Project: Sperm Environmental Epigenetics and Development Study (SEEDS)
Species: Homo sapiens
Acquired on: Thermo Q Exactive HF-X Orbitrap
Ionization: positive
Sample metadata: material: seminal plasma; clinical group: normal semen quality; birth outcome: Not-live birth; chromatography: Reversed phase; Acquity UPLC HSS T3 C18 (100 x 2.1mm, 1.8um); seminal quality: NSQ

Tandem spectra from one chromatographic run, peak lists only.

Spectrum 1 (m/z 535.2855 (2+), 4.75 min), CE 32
84.044  408
84.081  2357
86.096  852
110.071  992
112.112  795
129.102  3428
129.136  575
133.060  517
159.092  605
203.103  10000
204.106  646
222.124  427
240.134  775
244.092  571
292.130  544
407.291  411
420.244  464
468.767  409
482.761  406
526.285  500
526.782  400
535.280  5767
754.386  558
867.468  2803
868.481  997

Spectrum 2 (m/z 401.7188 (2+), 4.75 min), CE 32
72.081  6294
84.044  4807
84.081  2532
86.096  10000
102.055  2375
110.071  797
129.066  817
129.102  6606
130.051  568
130.086  1718
147.113  2891
167.081  1193
168.066  589
185.164  1853
195.076  1344
209.093  743
213.087  1511
213.159  922
226.119  2152
231.097  1989
241.081  2037
244.129  1450
259.093  1094
261.156  3562
272.676  1154
297.156  864
315.164  757
326.171  717
332.192  8745
333.195  855
354.165  2186
425.238  715
431.261  3918
432.261  612
453.235  491
544.346  1897

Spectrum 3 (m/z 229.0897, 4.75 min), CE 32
70.065  760
86.096  5620
116.071  10000

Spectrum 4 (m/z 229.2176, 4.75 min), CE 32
70.065  712
86.096  5889
116.071  10000

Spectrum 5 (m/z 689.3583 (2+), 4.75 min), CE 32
101.071  2141
104.053  1189
105.066  1135
110.071  6997
128.107  3118
129.102  6519
157.097  1996
167.093  1366
173.129  5811
183.113  7168
184.112  995
185.091  1224
187.144  1964
195.087  2927
201.123  7627
202.125  840
209.092  1158
216.097  1195
226.118  1307
244.092  1007
296.198  5386
314.132  859
428.178  1107
584.590  4341
584.925  3914
585.260  1830
622.283  1749
622.619  1604
622.953  905
758.353  765
876.374  10000
876.874  8330
877.374  4060
877.874  1086
932.916  1140
933.415  1027

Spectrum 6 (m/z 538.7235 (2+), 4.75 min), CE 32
75.055  1089
84.045  3701
84.081  3079
86.097  2273
87.056  2933
88.039  1496
101.071  3377
110.072  5064
112.112  2192
129.067  1327
129.103  1884
129.140  1602
130.066  4317
132.078  2448
133.061  10000
136.076  1011
159.092  1398
181.061  1223
186.089  2018
209.057  1045
226.083  2523
227.069  2503
243.108  3345
244.093  3061
273.119  1230
284.090  1380
301.113  1199
358.138  1301
388.145  1005
405.175  940
410.309  1388
486.196  1646
518.564  912
520.433  958
613.937  1105
672.263  985

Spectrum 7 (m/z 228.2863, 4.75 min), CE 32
70.065  878
86.096  6235
116.071  10000

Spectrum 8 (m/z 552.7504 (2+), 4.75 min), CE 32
83.061  510
84.044  2571
84.081  2007
86.096  700
101.071  1104
104.053  1029
105.066  2695
110.071  10000
111.075  482
129.102  2656
133.062  498
136.075  2822
164.119  510
165.054  591
167.093  482
181.062  1017
182.082  801
195.088  917
209.141  1231
216.097  1488
237.127  2212
244.093  473
253.093  542
402.177  676
486.472  483
486.717  705
517.229  464
517.570  587
534.570  820
534.907  576
535.234  461
648.299  690
648.621  478
720.325  1810
720.819  1058
721.314  673

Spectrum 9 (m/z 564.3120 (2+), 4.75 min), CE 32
84.044  1191
84.081  2245
86.097  1212
101.072  486
106.050  708
110.071  4319
129.102  3730
130.050  848
141.066  400
141.103  332
147.077  865
157.097  433
158.093  840
185.093  466
186.088  960
199.070  406
217.083  542
234.112  693
240.135  370
251.153  326
260.125  2178
266.161  659
281.163  356
299.170  482
415.231  298
471.770  323
491.269  294
555.299  382
555.798  971
556.307  510
564.310  10000
679.012  351
692.388  319
829.450  376
867.470  766
868.462  307

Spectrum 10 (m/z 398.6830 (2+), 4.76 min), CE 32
70.065  1519
84.045  5537
84.081  5825
86.097  6455
87.056  1300
88.040  3042
101.070  1565
102.056  1072
110.071  10000
127.610  935
129.067  967
129.102  4956
130.051  2734
136.088  3477
141.102  893
147.077  3962
156.078  2247
164.082  3591
201.124  7930
241.085  1687
277.166  1829
449.236  1151
454.928  1776
455.254  1880
460.229  1399
532.787  1220

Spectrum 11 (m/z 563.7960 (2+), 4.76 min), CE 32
84.045  5775
84.081  5591
86.096  2380
87.055  1173
101.071  1806
106.050  4537
110.071  10000
129.102  5630
130.049  787
136.075  1112
141.102  1600
147.075  1312
158.093  1022
169.098  830
185.092  770
187.071  801
195.083  1170
199.071  1796
201.123  1070
217.081  2005
226.155  815
260.124  2038
266.161  870
364.250  5285
365.254  785
408.242  844
415.231  807
519.316  2121
554.262  1397
555.275  877
563.790  2831
678.322  3185
678.641  957
778.862  853
779.377  1037
867.457  898

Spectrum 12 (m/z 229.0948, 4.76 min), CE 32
70.065  792
86.096  5718
116.071  10000

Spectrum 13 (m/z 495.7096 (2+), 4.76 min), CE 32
70.029  839
70.065  4890
72.081  6343
77.050  798
84.045  2377
84.081  3599
84.291  715
86.097  1875
88.039  1267
101.071  1020
102.055  883
108.905  772
110.072  10000
111.075  1025
126.055  838
127.087  1033
129.101  3875
141.102  1073
169.098  1545
186.125  4785
201.124  1736
214.117  1517
267.106  842
382.163  2206
446.169  1042
481.889  1126
484.234  1656
495.713  5894
532.945  900
555.588  1261
586.786  1813
587.279  1395
627.308  1691
635.326  786
636.304  4219
636.816  3113

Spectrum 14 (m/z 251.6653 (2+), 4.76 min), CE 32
84.081  857
86.097  2329
129.103  404
130.086  1469
138.053  10000
139.056  429
147.113  1362
154.084  4982
197.129  726

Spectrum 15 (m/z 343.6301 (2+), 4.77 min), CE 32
70.029  2233
70.065  1654
84.081  3740
86.096  2173
87.055  4722
88.039  3220
99.008  1364
110.071  10000
114.056  1274
130.066  6841
132.081  1415
156.077  1746
159.092  4014
170.060  1626
185.057  1381
190.061  1666
201.124  6865
207.125  1732
225.099  1528
229.114  1833
236.063  1810
246.087  1205
253.093  2712
276.167  1530
281.481  1214
295.676  1809
303.601  1356
305.599  4890
306.099  1285
308.144  2695
308.477  1211
314.145  1832
322.490  2280
328.495  3281
328.830  1616
457.184  1672

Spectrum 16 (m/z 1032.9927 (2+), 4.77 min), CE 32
157.097  131
167.092  164
173.128  316
183.113  377
195.087  384
201.123  410
209.092  131
226.118  172
244.092  139
266.161  156
295.143  149
296.201  187
314.140  185
428.177  391
685.286  132
736.368  153
758.351  229
814.858  220
815.353  193
823.870  172
824.370  131
867.872  179
876.382  1039
876.880  605
914.939  184
915.432  125
930.448  187
932.923  152
980.456  233
980.958  159
1023.970  294
1024.471  415
1032.977  10000
1067.502  181
1751.726  244
1752.754  142

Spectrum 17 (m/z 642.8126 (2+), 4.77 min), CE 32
93.045  441
110.071  10000
111.075  439
112.088  408
127.087  726
129.103  1436
141.101  1227
156.078  402
169.097  1261
186.124  5334
201.125  458
214.118  2553
225.101  625
229.118  516
302.817  456
462.298  747
536.264  813
546.776  1043
547.281  650
590.287  1022
590.788  511
624.810  425
625.295  563
633.804  1487
634.302  840
634.803  445
636.643  895
636.970  1209
637.310  994
642.812  9562
843.400  588
955.474  729
972.439  951
1071.500  1493
1072.512  717

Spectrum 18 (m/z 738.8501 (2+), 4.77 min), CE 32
102.055  472
110.071  297
129.102  926
130.050  248
216.097  317
226.118  302
239.151  291
240.137  352
241.081  426
244.131  232
259.093  359
272.128  202
337.148  267
355.165  583
373.180  193
390.210  179
477.243  464
511.224  243
552.295  688
552.802  223
576.312  613
588.306  217
609.809  845
610.302  332
645.818  242
665.326  288
665.833  175
674.330  1753
674.832  768
691.336  684
729.847  1584
730.333  932
738.854  10000
819.436  526
947.494  483
1218.627  322

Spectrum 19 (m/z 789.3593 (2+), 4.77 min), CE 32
110.071  2627
129.102  470
130.066  183
156.078  143
216.098  132
225.100  163
235.084  197
247.112  141
253.094  806
274.118  133
292.129  256
293.112  206
349.124  251
350.111  274
367.141  174
368.121  191
482.163  361
643.302  201
674.823  790
675.331  589
698.824  272
699.326  255
707.816  168
771.842  142
772.347  195
772.856  155
780.346  375
780.840  829
781.340  471
789.355  10000
877.399  176
910.456  224
1096.554  499
1097.534  194
1211.560  367
1212.568  182

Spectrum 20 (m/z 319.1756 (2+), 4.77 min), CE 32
84.045  1713
85.029  1324
110.072  2524
130.050  1390
156.078  751
186.090  1198
204.636  1013
218.159  909
232.155  975
232.658  478
246.154  2859
246.655  1019
247.107  498
255.162  1098
269.154  1144
287.169  835
292.161  673
296.172  5000
296.675  1617
310.171  1385
319.177  10000
321.654  539
352.249  623
454.272  759

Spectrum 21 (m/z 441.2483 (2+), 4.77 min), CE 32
70.065  974
84.044  842
84.081  2384
86.096  6924
87.055  865
88.039  2610
110.071  8237
129.102  3181
141.066  620
141.102  1171
156.102  915
158.093  1373
183.113  1130
186.087  1057
201.123  10000
202.125  839
229.117  728
251.153  609
266.161  685
269.161  504
450.262  579
473.945  1203
474.273  1273
500.606  501
506.287  1924
506.620  1271
511.959  4697
512.293  3403
512.626  1385
549.819  512
550.313  499
553.311  751
618.350  1042
618.850  656
640.356  577
674.885  671

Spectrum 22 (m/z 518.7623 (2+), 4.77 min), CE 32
72.081  6924
73.085  956
84.044  2290
84.081  3171
86.096  10000
87.100  1884
101.071  1694
104.053  839
105.067  809
106.049  936
110.071  5083
111.075  1026
128.107  1659
129.102  3691
157.097  1240
167.093  754
173.129  2410
174.131  756
183.113  1670
184.116  740
185.090  912
187.144  2352
188.148  881
195.087  1333
201.123  2006
202.126  853
551.256  1011
551.589  1384
580.596  824
585.607  745
585.939  2349
586.270  4702
586.599  6240
586.919  1318
624.304  806
879.388  727

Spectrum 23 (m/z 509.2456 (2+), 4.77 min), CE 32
72.081  1472
84.045  2008
84.081  2720
86.097  1940
102.056  611
110.071  10000
117.627  686
129.102  4780
136.077  1321
147.076  801
201.124  962
216.099  886
229.111  667
240.135  1174
266.166  902
397.443  705
494.716  959
495.217  1285
509.248  4807
579.264  863

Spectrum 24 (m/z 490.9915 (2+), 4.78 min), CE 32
69.070  1118
70.065  5815
72.081  4651
74.059  1224
84.044  3257
84.081  4553
84.928  977
86.097  8794
101.070  1130
103.973  978
110.071  10000
129.102  4707
173.127  1241
183.114  1683
187.144  3105
195.089  1366
201.123  2751
216.090  1188
225.108  1123
549.585  2590
549.915  1666

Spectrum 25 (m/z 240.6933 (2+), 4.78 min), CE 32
70.065  1248
72.081  9733
84.081  1545
84.961  995
86.096  1227
128.071  2260
158.126  1748
165.134  4745
167.132  2334
174.139  4058
179.131  1701
192.985  1607
194.084  1619
205.164  2170
210.990  1844
211.028  1615
213.665  2584
214.169  9514
214.671  2019
222.678  4994
223.175  10000
223.678  2631
226.047  3138
227.021  6507
229.001  7315
243.021  3861
259.049  1375
319.239  1079
391.296  2275
392.290  1509
397.478  1044
409.310  7527
410.308  1512

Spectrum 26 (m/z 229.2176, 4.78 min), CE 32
70.065  682
86.096  5439
116.071  10000

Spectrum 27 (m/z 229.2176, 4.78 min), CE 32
70.065  843
86.096  5889
116.071  10000

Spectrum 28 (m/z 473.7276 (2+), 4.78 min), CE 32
72.081  4990
84.044  2695
84.081  2236
90.477  688
96.045  1228
101.071  1393
102.055  4036
118.086  2401
124.040  1884
129.103  6030
141.066  6719
159.076  10000
187.072  7227
187.107  966
226.118  1011
233.113  1216
239.151  1990
240.134  2788
244.131  981
272.122  1808
302.093  996
355.159  1414
361.206  3149
372.190  967
380.694  1002
395.220  665
469.343  715
473.723  1306
489.263  1630
528.276  754
623.360  783
645.358  963
760.394  3232
761.420  743
830.352  1014
908.714  1009

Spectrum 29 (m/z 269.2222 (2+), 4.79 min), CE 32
81.070  421
182.058  5039
210.053  10000
260.710  489
269.221  816

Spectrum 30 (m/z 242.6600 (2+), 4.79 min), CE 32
84.044  1315
84.081  5410
86.096  10000
129.066  1177
129.102  1874
130.086  6328
147.113  5439
183.911  1409
197.128  2585
227.940  401
260.197  689
